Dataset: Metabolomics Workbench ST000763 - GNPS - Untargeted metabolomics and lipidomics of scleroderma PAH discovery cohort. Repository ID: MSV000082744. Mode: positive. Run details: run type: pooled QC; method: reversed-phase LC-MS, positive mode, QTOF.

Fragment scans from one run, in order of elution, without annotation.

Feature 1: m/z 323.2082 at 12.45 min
(98.976 4)
(104.993 15)
(158.969 4)
(159.033 6)
(180.077 2)
(203.023 3)
(218.949 2)
(219.029 3)
(220.971 3)
(222.910 3)
(262.981 100)
(263.979 4)
(323.209 28)

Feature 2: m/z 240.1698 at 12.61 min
(84.083 3)
(85.041 54)
(115.011 3)
(127.087 100)
(149.023 13)
(156.074 10)
(157.975 5)
(164.075 4)
(180.978 61)
(198.086 5)
(198.099 3)
(198.116 2)
(198.124 6)
(198.159 3)
(198.951 2)
(223.113 5)
(240.170 35)

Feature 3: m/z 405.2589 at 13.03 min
(84.084 3)
(128.951 8)
(222.908 17)
(240.920 12)
(241.032 2)
(300.888 27)
(300.958 12)
(322.221 5)
(327.960 35)
(344.904 11)
(344.939 19)
(344.973 22)
(360.973 23)
(360.996 6)
(405.259 100)

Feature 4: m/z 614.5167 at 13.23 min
(83.087 1)
(100.113 19)
(252.982 1)
(267.000 2)
(281.014 7)
(295.031 4)
(309.048 2)
(309.082 1)
(521.263 1)
(549.331 2)
(551.319 1)
(563.344 9)
(567.338 1)
(579.379 10)
(579.533 1)
(597.384 4)
(597.457 2)
(614.515 100)

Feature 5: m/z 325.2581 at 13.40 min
(84.083 8)
(88.113 100)
(127.090 10)
(181.059 10)
(182.060 6)
(182.094 9)
(208.163 5)
(220.967 9)
(221.009 17)
(222.975 12)
(223.107 27)
(223.974 5)
(238.145 6)
(238.158 11)
(241.131 6)
(264.990 41)
(266.181 9)
(283.186 10)

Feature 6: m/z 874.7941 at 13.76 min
(263.240 1)
(575.502 30)
(576.524 1)
(577.518 28)
(601.519 30)
(602.520 1)
(603.529 4)
(787.594 2)
(857.750 4)
(874.785 100)

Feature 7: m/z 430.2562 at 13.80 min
(88.079 6)
(88.114 30)
(100.114 42)
(102.128 100)
(128.954 11)
(267.878 7)
(281.934 7)
(309.924 16)
(325.943 9)
(326.001 17)
(345.014 14)
(369.894 4)
(369.922 4)
(369.931 6)
(369.950 6)
(386.005 16)
(412.970 4)
(430.262 75)

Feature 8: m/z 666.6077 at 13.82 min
(147.115 2)
(149.132 2)
(161.132 3)
(243.210 3)
(369.350 100)
(631.533 5)
(631.563 2)
(666.615 36)

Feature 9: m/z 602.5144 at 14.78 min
(88.077 29)
(88.113 100)
(525.210 10)
(537.262 5)

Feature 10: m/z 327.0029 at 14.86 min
(80.950 4)
(80.974 7)
(98.985 100)
(152.065 6)
(153.073 2)
(174.991 56)
(215.024 3)
(251.001 58)
(266.904 2)
(266.985 10)
(327.007 73)

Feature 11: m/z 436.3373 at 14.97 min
(88.112 10)
(149.022 42)
(167.032 9)
(213.932 12)
(263.056 14)
(271.974 32)
(279.162 7)
(297.920 8)
(331.956 9)
(332.020 13)
(348.027 33)
(353.210 11)
(358.931 9)
(358.968 7)
(376.213 17)
(391.281 41)
(401.236 9)
(436.339 100)

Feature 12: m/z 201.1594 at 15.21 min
(59.933 10)
(75.057 6)
(83.000 4)
(98.977 26)
(99.980 8)
(100.036 6)
(100.077 4)
(100.114 12)
(100.959 17)
(117.103 6)
(118.943 11)
(123.963 5)
(141.051 8)
(142.032 12)
(142.086 5)
(159.110 7)
(159.970 50)
(201.160 100)

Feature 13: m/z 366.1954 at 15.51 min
(88.114 34)
(104.992 4)
(148.034 2)
(201.047 15)
(223.100 2)
(263.018 8)
(278.023 2)
(279.094 100)
(296.902 5)
(296.911 7)
(303.906 3)
(305.930 5)
(314.927 15)
(321.984 4)
(324.157 3)
(324.197 2)
(331.246 4)
(331.952 6)

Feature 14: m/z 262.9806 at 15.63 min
(80.950 3)
(83.000 1)
(101.951 8)
(104.993 26)
(105.028 2)
(128.952 4)
(132.140 3)
(142.973 9)
(143.044 6)
(143.056 3)
(162.005 9)
(180.981 10)
(203.034 5)
(203.088 1)
(203.116 12)
(204.941 9)
(262.984 100)

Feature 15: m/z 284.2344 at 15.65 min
(88.078 14)
(88.113 100)
(114.964 15)
(127.088 16)
(141.096 15)
(163.968 14)
(165.005 14)
(179.993 28)
(199.181 14)
(199.963 20)
(201.158 32)
(224.045 20)
(239.149 26)
(242.146 23)
(249.142 14)
(267.149 16)
(267.185 15)
(284.233 69)

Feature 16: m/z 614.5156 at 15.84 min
(83.087 1)
(100.113 23)
(252.982 2)
(266.999 3)
(281.015 7)
(295.030 4)
(309.051 2)
(309.080 1)
(549.317 1)
(549.332 1)
(551.298 1)
(563.342 9)
(579.371 10)
(597.381 2)
(597.395 2)
(597.433 1)
(597.455 1)
(614.516 100)

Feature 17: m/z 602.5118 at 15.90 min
(88.077 33)
(88.113 100)
(525.200 2)
(537.264 4)
(555.283 3)

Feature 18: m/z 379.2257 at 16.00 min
(100.113 15)
(101.121 6)
(154.931 9)
(198.895 10)
(201.049 8)
(214.956 100)
(256.965 21)
(257.004 20)
(258.935 21)
(258.963 37)
(279.097 7)
(280.096 57)
(282.870 7)
(296.162 18)
(300.884 80)
(318.901 21)
(318.920 15)
(320.948 11)

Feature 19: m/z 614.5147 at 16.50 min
(83.086 1)
(100.113 22)
(252.982 2)
(267.000 2)
(281.015 8)
(295.028 3)
(309.042 2)
(309.075 1)
(429.236 1)
(549.331 2)
(551.303 2)
(563.342 11)
(579.194 1)
(579.374 11)
(579.539 2)
(597.388 7)
(597.453 3)
(614.515 100)

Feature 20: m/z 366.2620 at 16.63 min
(88.113 45)
(201.046 10)
(223.108 4)
(263.019 3)
(279.094 100)
(282.179 2)
(296.919 3)
(324.194 3)
(366.257 12)

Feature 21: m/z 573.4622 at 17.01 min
(59.063 25)
(261.113 1)
(453.190 6)
(513.181 9)
(538.324 3)
(573.464 100)

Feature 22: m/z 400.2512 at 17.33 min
(74.098 11)
(88.077 14)
(88.113 100)
(100.113 2)
(128.951 3)
(220.917 3)
(271.158 8)
(279.938 5)
(295.978 2)
(339.970 12)
(383.228 3)
(383.279 4)
(400.248 72)

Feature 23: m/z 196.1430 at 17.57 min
(54.939 3)
(69.963 14)
(71.942 12)
(112.051 5)
(113.952 100)
(141.964 3)
(154.098 7)
(154.978 85)
(196.146 23)

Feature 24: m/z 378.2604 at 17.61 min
(100.113 15)
(105.030 3)
(201.047 10)
(255.980 9)
(256.966 29)
(257.922 6)
(257.969 41)
(276.927 4)
(279.093 100)
(295.174 4)
(295.214 3)
(297.008 5)
(317.900 3)
(317.939 8)
(317.997 3)
(318.027 4)
(343.080 3)
(378.256 26)

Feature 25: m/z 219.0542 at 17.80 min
(54.988 6)
(71.955 4)
(98.976 100)
(158.996 29)
(159.032 32)
(200.929 7)
(203.144 6)

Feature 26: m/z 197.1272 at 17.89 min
(56.966 6)
(113.036 100)
(136.924 25)
(154.905 5)
(155.082 72)

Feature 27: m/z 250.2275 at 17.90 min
(88.111 20)
(100.115 82)
(124.087 100)
(146.095 34)
(164.918 87)
(166.073 9)
(166.134 90)
(208.145 51)
(208.179 56)

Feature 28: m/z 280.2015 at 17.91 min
(98.978 83)
(99.978 19)
(113.060 19)
(126.091 24)
(149.022 40)
(150.024 52)
(151.091 17)
(158.995 30)
(159.032 13)
(160.001 25)
(160.036 46)
(196.104 28)
(201.046 66)
(202.052 100)
(210.123 21)
(238.160 52)
(252.163 13)
(280.205 71)

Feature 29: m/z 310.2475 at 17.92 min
(84.086 4)
(100.115 9)
(125.038 13)
(126.090 5)
(127.093 3)
(164.921 6)
(167.152 6)
(209.124 33)
(211.113 3)
(225.194 7)
(265.172 11)
(268.135 19)
(268.166 11)
(282.218 4)
(293.170 100)

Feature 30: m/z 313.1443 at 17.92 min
(91.055 100)
(120.976 2)
(148.952 2)
(149.023 92)
(164.918 31)
(205.079 22)
(205.094 16)

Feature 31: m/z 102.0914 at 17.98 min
(58.069 10)
(60.048 91)
(60.083 15)
(72.082 2)
(74.098 10)
(102.093 100)

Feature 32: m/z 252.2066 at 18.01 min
(101.063 8)
(102.129 8)
(109.039 12)
(123.052 5)
(126.064 32)
(133.085 6)
(149.020 7)
(150.030 10)
(154.095 7)
(168.070 10)
(168.114 59)
(169.096 17)
(179.108 16)
(210.157 26)
(210.177 6)
(235.118 4)
(235.167 34)
(252.207 100)

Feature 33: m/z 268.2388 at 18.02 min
(59.059 18)
(84.082 19)
(108.078 13)
(117.087 16)
(126.090 18)
(142.056 15)
(143.154 100)
(149.021 21)
(152.107 42)
(167.085 21)
(167.120 19)
(185.185 12)
(191.157 20)
(208.033 18)
(209.168 78)
(251.186 24)
(251.195 24)
(268.240 76)

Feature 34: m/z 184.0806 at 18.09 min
(82.999 100)
(84.085 7)
(101.010 16)
(101.108 53)
(101.950 16)
(124.027 73)
(143.057 53)

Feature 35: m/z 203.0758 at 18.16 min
(83.000 85)
(101.013 56)
(111.011 30)
(125.027 16)
(128.951 8)
(143.019 35)
(143.028 8)
(143.053 100)
(188.131 10)

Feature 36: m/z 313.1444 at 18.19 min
(91.056 100)
(149.023 93)
(170.075 9)
(205.085 65)
(210.926 2)
(254.914 8)
(296.137 3)
(313.149 70)

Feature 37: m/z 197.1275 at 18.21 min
(72.048 20)
(113.035 74)
(136.919 18)
(136.931 18)
(137.902 100)
(141.093 9)
(152.921 43)
(152.931 48)
(154.907 10)
(155.079 48)
(155.096 58)
(155.976 19)
(169.891 30)
(169.899 20)

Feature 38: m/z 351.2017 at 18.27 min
(88.113 27)
(98.974 28)
(128.952 48)
(143.155 25)
(154.098 26)
(159.031 18)
(197.126 35)
(199.065 30)
(219.093 45)
(244.932 100)
(263.057 23)
(268.164 41)
(287.888 24)
(290.945 18)
(298.924 37)
(306.985 37)
(309.152 62)
(314.894 19)

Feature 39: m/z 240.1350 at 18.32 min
(85.042 9)
(127.086 26)
(138.963 2)
(138.970 7)
(158.012 8)
(163.072 10)
(177.050 14)
(180.979 58)
(212.136 9)
(223.068 6)
(223.092 6)
(223.121 12)
(240.136 100)
